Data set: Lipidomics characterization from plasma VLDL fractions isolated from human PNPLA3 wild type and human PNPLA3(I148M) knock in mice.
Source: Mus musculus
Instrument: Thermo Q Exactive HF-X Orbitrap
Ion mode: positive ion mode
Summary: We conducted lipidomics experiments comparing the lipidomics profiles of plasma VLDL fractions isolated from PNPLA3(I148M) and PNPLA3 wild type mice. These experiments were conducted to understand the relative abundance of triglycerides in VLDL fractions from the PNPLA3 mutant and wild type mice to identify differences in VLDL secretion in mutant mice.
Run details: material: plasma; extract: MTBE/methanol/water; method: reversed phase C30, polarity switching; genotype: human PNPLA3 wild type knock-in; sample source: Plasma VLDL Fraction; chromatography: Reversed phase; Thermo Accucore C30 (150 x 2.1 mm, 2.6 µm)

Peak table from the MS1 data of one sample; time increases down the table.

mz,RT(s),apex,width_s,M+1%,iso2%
266.1385,819,9.5e4,12,-,-
780.6354,820,2.8e5,16,49,-
551.2410,821,9.6e4,9,-,-
679.6352,823,1.2e5,14,-,-
277.2020,824,1.2e5,45,-,-
341.1569,824,1.1e5,9,-,-
293.2087,824,1.1e5,43,-,-
265.1774,824,1.1e5,11,-,-
224.7869,825,9.6e4,17,-,-
432.2806,825,1.4e5,64,-,-
280.0967,825,1.1e5,21,-,-
238.1661,825,1.0e5,11,-,-
536.6130,827,4.2e5,8,50,-
233.1536,827,1.2e5,40,-,-
275.2775,827,1.1e5,24,-,-
264.1811,827,1.0e5,18,-,-
772.5858,828,1.7e5,11,62,-
251.2230,828,1.4e5,86,-,-
240.1899,828,1.2e5,66,-,-
378.3212,828,1.1e5,19,-,-
768.5906,828,9.7e4,6,-,-
288.9218,829,2.7e5,66,-,-
704.5220,832,1.3e5,14,-,-
595.5238,832,1.0e5,20,-,-
682.4873,832,1.0e5,26,-,-
730.6857,833,3.1e5,15,52,-
801.7211,833,1.9e5,13,50,-
242.1611,833,1.1e5,10,-,-
294.2279,833,1.1e5,6,-,-
432.2385,833,1.0e5,11,-,-
658.5416,834,1.7e5,7,-,-
981.8602,834,9.6e4,7,-,-
715.6672,837,4.6e5,14,37,-
335.2553,837,1.1e5,40,-,-
217.1197,837,9.5e4,8,-,-
693.6874,838,3.4e5,13,62,-
429.3189,838,1.3e5,19,-,-
337.1981,838,9.5e4,8,-,-
666.5855,839,2.4e5,14,-,-
235.1184,839,9.5e4,16,-,-
518.5148,840,1.3e5,23,-,-
478.4815,840,1.2e5,9,-,-
333.2398,840,1.1e5,51,-,-
339.0515,840,1.0e5,18,-,-
204.1240,840,1.0e5,42,-,-
407.3348,840,1.0e5,19,-,-
240.1706,841,1.1e5,55,-,-
221.1012,842,1.2e5,57,-,-
393.3336,842,1.1e5,20,-,-
321.2397,842,1.1e5,15,-,-
254.1692,842,9.7e4,6,-,-
207.0853,843,1.5e5,74,-,-
270.1559,843,1.1e5,29,-,-
239.0802,843,1.1e5,27,-,-
335.2192,844,1.0e5,39,-,-
291.2537,845,1.0e5,29,-,-
282.1175,845,1.0e5,21,-,-
477.4783,846,2.7e5,186,-,-
604.5513,846,1.5e5,15,-,-
219.0859,846,1.1e5,51,-,-
691.5988,846,1.0e5,10,-,-
313.1981,847,1.7e5,100,-,-
245.1720,847,1.6e5,73,-,-
506.5133,847,1.2e5,27,-,-
476.3068,847,1.1e5,43,-,-
738.5885,847,1.0e5,8,-,-
735.5742,848,2.5e5,11,-,-
343.0448,848,1.1e5,20,-,-
287.1826,848,1.1e5,15,-,-
311.1445,848,1.0e5,20,-,-
295.2129,850,1.4e5,138,-,-
204.1344,851,1.1e5,5,-,-
294.2278,851,1.0e5,33,-,-
327.2016,851,9.7e4,6,-,-
364.3055,852,1.2e5,63,-,-
372.2803,852,1.1e5,11,-,-
546.2858,852,1.1e5,32,-,-
782.5685,853,1.7e5,9,-,-
241.1547,853,1.0e5,8,-,-
271.1765,853,1.0e5,29,-,-
278.1602,853,9.8e4,11,-,-
496.3849,854,1.1e5,70,-,-
344.0471,854,1.0e5,9,-,-
257.1722,855,1.7e5,184,-,-
763.5950,855,1.2e5,10,-,-
576.5566,855,1.2e5,25,-,-
208.1333,855,1.1e5,19,-,-
249.1462,855,1.0e5,55,-,-
265.0908,855,9.7e4,7,-,-
595.5233,856,1.2e5,23,-,-
363.1544,856,9.8e4,7,-,-
405.1256,857,1.1e5,41,-,-
349.2348,857,1.1e5,6,-,-
291.2538,858,1.3e5,18,-,-
281.1600,858,1.1e5,15,-,-
381.1495,858,9.8e4,14,-,-
256.1908,858,9.6e4,16,-,-
634.5412,859,3.1e5,6,47,-
792.5535,859,1.2e5,4,-,-
478.4815,859,9.8e4,10,-,-
